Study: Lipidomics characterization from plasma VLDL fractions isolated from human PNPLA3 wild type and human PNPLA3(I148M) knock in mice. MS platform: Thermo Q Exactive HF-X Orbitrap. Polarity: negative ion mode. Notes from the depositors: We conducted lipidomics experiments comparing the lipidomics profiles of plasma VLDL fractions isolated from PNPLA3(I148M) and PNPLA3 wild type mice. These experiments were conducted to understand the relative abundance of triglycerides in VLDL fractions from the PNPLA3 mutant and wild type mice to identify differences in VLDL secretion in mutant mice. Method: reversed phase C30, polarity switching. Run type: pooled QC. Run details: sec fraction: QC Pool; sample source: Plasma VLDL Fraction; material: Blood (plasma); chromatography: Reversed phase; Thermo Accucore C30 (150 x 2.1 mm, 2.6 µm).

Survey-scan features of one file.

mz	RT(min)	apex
248.898	0.15	3.2e5
248.968	0.42	1.2e6
235.926	0.46	6.6e6
346.872	0.46	2.5e6
231.932	0.46	2.0e6
207.931	0.46	5.4e5
233.931	0.46	4.1e5
350.867	0.46	3.4e5
249.042	0.49	3.1e5
248.898	0.61	3.8e5
249.049	0.66	3.7e5
312.911	0.82	4.3e5
358.899	0.91	5.6e5
356.901	0.93	1.1e6
249.049	0.93	3.5e5
207.836	0.99	1.9e7
201.802	0.99	1.6e7
209.833	0.99	6.4e6
219.891	0.99	2.6e6
221.889	0.99	2.1e6
200.805	0.99	1.4e6
223.886	0.99	7.3e5
211.831	0.99	6.9e5
248.898	0.99	3.8e5
208.836	0.99	3.6e5
205.839	1.00	2.0e7
257.819	1.00	1.8e7
255.822	1.00	1.7e7
259.816	1.00	7.1e6
297.869	1.00	3.4e6
215.868	1.00	1.7e6
341.913	1.00	1.7e6
339.916	1.00	1.7e6
223.848	1.00	1.4e6
261.813	1.00	1.4e6
203.844	1.00	1.3e6
221.851	1.00	1.2e6
256.822	1.00	1.1e6
258.819	1.00	1.1e6
301.863	1.00	1.0e6
